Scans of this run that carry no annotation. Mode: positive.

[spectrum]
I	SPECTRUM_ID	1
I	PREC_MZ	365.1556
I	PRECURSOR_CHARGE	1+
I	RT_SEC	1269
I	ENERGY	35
        MZ         RA
  127.0296          4
  145.1704          2
  230.8833         27
  232.0628          3
  248.2367         15
  248.9172         81
  249.9046          5
  303.0415          4
  321.7612          6
  348.0974        100
  349.1555         13

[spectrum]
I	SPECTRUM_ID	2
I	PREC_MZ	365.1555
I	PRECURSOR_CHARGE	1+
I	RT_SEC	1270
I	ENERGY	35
        MZ         RA
  126.8864          5
  230.8682         35
  231.8567          2
  248.2105          9
  248.8880         73
  249.9355          6
  303.1690          3
  319.9980         19
  320.7612         54
  321.7584          4
  348.1235        100
  349.2525         12

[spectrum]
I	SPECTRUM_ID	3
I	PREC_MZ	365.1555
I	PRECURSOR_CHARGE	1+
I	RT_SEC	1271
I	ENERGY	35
        MZ         RA
  127.0368          6
  230.2878          3
  230.9119         31
  231.8656          3
  248.8375         76
  249.9608          4
  303.1608          3
  321.7354          4
  348.0574        100
  349.2206         14

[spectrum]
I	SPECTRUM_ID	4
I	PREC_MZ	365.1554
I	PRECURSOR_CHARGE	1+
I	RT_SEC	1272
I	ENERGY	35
        MZ         RA
  127.0116          5
  145.0779          2
  230.8465         29
  231.8797          4
  248.8378         74
  249.8139          4
  303.1407          5
  321.6544          5
  348.0530        100
  349.1512         10

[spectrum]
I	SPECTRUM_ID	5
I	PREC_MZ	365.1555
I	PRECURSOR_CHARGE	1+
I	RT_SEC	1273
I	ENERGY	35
        MZ         RA
  127.0265          4
  230.8838         28
  232.0106          2
  248.2242         17
  248.9600         73
  249.9689          4
  303.1455          5
  319.9443         13
  320.6691         66
  321.7139          7
  348.1282        100
  349.1042         13

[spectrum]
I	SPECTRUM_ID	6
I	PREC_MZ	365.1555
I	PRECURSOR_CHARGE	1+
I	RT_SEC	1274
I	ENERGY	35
        MZ         RA
  127.0067          5
  144.9284          2
  230.9033         23
  248.8300         79
  249.9772          5
  303.0083          4
  320.1821         19
  320.8254         50
  321.8973          2
  348.1913        100
  349.2111          9

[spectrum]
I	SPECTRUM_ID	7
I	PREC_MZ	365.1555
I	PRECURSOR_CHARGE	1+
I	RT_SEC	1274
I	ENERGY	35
        MZ         RA
  126.9957          5
  144.9405          2
  230.9139         24
  232.0539          3
  248.8551         87
  249.9812          5
  303.0312          3
  321.7793          7
  348.0957        100
  349.2900          9

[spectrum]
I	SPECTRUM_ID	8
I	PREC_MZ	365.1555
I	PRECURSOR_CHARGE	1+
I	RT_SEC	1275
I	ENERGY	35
        MZ         RA
  126.9184          4
  230.8417         32
  231.9806          2
  248.8262         86
  249.8134          5
  303.0230          3
  319.2025          3
  320.0410          8
  320.6890         64
  348.0809        100
  349.1700         12

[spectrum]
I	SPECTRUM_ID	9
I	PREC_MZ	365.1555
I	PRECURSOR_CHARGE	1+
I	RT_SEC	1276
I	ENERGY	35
        MZ         RA
  127.0622          4
  144.9919          2
  230.8488         32
  231.9157          2
  248.7678         94
  249.8802          5
  303.0723          5
  319.9256         13
  320.7155         59
  348.1700        100
  349.1758         13

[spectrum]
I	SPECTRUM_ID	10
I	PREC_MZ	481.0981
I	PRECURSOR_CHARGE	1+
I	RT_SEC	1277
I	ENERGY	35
        MZ         RA
  319.0250        100
  320.1677          3

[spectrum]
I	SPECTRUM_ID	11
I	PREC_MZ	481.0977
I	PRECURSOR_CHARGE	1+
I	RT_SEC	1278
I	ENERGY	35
        MZ         RA
  319.0913        100
  320.1178          3

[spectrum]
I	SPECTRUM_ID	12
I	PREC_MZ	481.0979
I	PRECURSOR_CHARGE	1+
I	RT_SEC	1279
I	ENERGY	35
        MZ         RA
  319.1210        100
  320.0627          5

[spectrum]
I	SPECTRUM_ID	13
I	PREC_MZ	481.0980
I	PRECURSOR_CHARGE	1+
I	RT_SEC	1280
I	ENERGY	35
        MZ         RA
  319.0839        100
  320.1109          4

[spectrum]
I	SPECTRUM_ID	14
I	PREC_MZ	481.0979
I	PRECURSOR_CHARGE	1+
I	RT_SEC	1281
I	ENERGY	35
        MZ         RA
  319.0977        100
  320.1300          7

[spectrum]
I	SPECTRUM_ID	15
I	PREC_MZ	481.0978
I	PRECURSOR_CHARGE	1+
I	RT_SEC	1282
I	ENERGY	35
        MZ         RA
  319.0737        100
  320.0865          5

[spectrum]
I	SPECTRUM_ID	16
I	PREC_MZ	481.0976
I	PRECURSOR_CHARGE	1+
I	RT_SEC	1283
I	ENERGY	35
        MZ         RA
  319.0889        100
  320.0700          5

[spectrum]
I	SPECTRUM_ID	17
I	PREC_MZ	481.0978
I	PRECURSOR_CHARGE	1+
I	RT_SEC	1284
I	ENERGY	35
        MZ         RA
  319.0781        100
  320.1780          3

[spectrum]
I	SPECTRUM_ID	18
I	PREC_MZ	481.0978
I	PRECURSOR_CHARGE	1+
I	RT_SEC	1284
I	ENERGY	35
        MZ         RA
  319.1184        100
  320.0357          5

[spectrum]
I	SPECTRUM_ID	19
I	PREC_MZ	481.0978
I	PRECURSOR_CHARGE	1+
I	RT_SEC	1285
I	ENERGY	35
        MZ         RA
  319.0671        100
  320.2000          6

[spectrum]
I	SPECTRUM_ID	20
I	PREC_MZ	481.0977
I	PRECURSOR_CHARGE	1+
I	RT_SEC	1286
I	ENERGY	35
        MZ         RA
  319.0947        100
  320.1924          3

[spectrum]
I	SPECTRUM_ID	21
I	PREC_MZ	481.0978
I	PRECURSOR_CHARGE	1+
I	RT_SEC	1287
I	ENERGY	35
        MZ         RA
  319.1039        100
  320.0499          4

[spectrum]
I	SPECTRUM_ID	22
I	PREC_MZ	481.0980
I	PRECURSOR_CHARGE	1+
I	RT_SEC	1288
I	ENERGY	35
        MZ         RA
  319.0705        100
  320.1432          7

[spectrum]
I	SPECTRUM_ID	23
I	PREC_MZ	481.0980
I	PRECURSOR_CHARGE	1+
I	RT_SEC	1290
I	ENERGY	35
        MZ         RA
  319.0658        100
  320.1079          3

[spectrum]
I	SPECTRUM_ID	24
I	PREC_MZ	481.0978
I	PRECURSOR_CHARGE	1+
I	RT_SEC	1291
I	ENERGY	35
        MZ         RA
  319.0978        100
  320.2112          3

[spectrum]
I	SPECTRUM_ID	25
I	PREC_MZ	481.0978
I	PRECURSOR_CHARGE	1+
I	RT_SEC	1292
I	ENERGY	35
        MZ         RA
  319.0616        100
  320.1876          3

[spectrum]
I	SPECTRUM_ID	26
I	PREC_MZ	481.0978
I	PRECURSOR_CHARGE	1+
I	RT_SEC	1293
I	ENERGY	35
        MZ         RA
  319.0615        100
  320.1040          2

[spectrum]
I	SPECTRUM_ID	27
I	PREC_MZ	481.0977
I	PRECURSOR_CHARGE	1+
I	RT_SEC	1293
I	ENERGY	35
        MZ         RA
  319.0571        100

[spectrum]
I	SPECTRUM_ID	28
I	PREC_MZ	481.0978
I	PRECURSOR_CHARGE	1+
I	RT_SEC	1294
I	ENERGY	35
        MZ         RA
  319.0403        100
  320.1279          2

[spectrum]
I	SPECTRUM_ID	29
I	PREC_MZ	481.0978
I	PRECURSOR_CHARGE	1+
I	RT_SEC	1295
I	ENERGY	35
        MZ         RA
  319.0762        100
  320.2275          2

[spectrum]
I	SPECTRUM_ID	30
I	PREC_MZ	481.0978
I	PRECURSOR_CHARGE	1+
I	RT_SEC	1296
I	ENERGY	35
        MZ         RA
  319.0668        100

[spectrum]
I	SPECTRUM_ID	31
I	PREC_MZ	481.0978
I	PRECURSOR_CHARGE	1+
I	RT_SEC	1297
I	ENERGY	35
        MZ         RA
  319.1042        100
  320.2096          3

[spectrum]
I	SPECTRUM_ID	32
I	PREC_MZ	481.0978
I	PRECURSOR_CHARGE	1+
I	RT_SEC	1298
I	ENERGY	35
        MZ         RA
  319.0588        100
  320.0647          2

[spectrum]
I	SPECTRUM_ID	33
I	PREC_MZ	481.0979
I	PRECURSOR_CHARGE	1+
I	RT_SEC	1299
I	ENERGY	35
        MZ         RA
  319.1134        100
  320.1184          2

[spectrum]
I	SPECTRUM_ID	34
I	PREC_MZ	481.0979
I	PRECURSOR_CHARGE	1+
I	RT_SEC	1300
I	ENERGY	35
        MZ         RA
  319.1007        100
  320.0833          3

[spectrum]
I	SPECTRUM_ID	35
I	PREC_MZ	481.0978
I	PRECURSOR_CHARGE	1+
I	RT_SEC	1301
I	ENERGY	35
        MZ         RA
  319.1348        100

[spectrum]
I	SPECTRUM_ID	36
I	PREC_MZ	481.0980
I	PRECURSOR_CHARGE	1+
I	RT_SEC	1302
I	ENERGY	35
        MZ         RA
  319.0466        100
  320.1660          3

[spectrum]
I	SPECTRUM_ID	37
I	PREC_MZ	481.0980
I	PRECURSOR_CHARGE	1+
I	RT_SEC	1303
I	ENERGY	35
        MZ         RA
  319.0896        100
  320.1540          4
  358.9998          3

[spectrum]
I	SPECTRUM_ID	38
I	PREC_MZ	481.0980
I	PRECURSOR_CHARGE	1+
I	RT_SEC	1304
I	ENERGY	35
        MZ         RA
  319.0569        100
  320.1796          2
  341.1064          3
  358.9688          6

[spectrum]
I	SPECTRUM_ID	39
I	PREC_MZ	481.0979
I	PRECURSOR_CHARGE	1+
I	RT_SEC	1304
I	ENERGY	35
        MZ         RA
  300.0783          3
  319.1177        100
  320.2419          2
  341.1165          6
  359.0004         12
  360.0764          2

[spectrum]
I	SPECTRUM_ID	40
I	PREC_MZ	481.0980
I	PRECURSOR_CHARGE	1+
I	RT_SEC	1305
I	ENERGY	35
        MZ         RA
  193.0922          3
  299.9786          5
  319.0658        100
  320.1338          2
  323.0851          2
  341.1157         10
  358.9755         19
  360.0366          3

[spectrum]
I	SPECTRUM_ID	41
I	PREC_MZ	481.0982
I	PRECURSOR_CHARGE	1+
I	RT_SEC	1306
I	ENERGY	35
        MZ         RA
  193.1510          4
  235.0898          3
  282.1940          2
  300.0444          7
  311.2390          2
  319.0838        100
  320.2444          3
  323.1370          4
  341.1157         15
  342.1735          3
  358.9872         28
  360.0572          5

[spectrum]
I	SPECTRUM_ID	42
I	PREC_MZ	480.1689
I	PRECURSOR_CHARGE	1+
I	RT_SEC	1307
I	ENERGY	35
        MZ         RA
  137.1064          3
  161.1181          4
  163.1528          2
  175.0775          3
  179.1123          2
  187.1633          6
  193.1586         10
  205.0970          7
  235.0063          8
  279.1956          2
  282.0872          5
  291.1158          4
  300.0688         19
  311.0703          8
  317.1064          3
  319.0916        100
  323.1280         10
  324.2684          3
  327.1854          6
  329.1182          4
  341.0956         45
  342.2292          7
  358.9546         70
  360.0711          7

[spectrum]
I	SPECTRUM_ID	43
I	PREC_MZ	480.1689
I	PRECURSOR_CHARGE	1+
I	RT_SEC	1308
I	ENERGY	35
        MZ         RA
  137.1100          2
  161.0758          3
  175.1179          3
  187.1382          4
  193.1107          8
  205.0812          5
  234.9584          7
  282.0808          4
  291.1796          3
  300.0998         15
  311.0454          7
  317.1506          2
  319.1486        100
  323.2340          9
  327.1093          4
  329.1516          4
  341.1557         34
  342.2477          4
  358.9360         57
  360.1097          8

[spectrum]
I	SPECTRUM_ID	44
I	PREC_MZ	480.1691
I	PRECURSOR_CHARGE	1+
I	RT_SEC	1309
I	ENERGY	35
        MZ         RA
  136.9785          2
  161.1376          3
  175.1711          2
  179.1593          2
  187.1487          3
  193.1149         10
  205.1682          3
  235.0230          6
  282.1353          5
  291.2209          2
  300.0449         13
  311.0529          5
  319.0879        100
  323.1170          7
  327.1534          5
  329.1350          3
  341.1697         34
  342.2181          5
  359.0089         59
  360.1370          6

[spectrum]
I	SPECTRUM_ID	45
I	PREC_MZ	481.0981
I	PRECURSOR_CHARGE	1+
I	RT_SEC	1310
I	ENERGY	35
        MZ         RA
  193.1929          4
  235.1620          2
  300.0837          5
  319.1336        100
  320.1989          3
  323.1012          3
  327.2194          2
  341.1801         12
  342.1421          3
  359.0440         23
  359.9755          4

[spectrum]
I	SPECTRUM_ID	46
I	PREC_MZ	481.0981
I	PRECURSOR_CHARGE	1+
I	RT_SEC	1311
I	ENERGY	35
        MZ         RA
  193.0153          2
  300.0203          4
  318.2424          3
  319.0795        100
  320.1848          4
  323.2198          2
  341.1123          9
  358.9738         17
  360.0584          3

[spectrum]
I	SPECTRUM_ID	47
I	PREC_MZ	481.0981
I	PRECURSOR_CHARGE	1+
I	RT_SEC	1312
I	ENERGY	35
        MZ         RA
  193.1466          2
  300.0579          3
  318.3150          6
  319.1530        100
  320.2497          3
  341.1620          6
  358.9984         12

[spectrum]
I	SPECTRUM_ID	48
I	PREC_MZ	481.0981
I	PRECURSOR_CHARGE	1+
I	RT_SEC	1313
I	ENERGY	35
        MZ         RA
  300.1337          2
  318.2985         11
  319.1147        100
  320.1633          3
  341.1837          5
  358.9410         10

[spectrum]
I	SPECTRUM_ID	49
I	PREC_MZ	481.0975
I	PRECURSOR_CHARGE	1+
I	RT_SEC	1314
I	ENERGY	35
        MZ         RA
  300.0875          2
  318.1316         10
  319.1250        100
  320.1450          3
  341.1087          4
  358.9691          6

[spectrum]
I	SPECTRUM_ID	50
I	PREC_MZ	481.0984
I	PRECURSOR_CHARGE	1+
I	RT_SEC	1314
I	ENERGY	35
        MZ         RA
  318.1503         14
  319.1407        100
  320.1472          4
  341.1590          3
  358.9764          6

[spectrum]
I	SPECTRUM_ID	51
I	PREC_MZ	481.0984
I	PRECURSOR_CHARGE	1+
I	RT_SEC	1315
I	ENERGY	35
        MZ         RA
  318.0738         14
  319.0589        100
  320.2076          3
  341.1280          2
  359.0103          4

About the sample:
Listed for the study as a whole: Lotus japonicus, blank sample
Instrument: LTQ-FT (Thermo Fisher Scientific)
This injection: tissue: flower; organism: Lotus japonicus; ecotype: MG-20
Data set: Lotus japonicus flower metabolite analysis
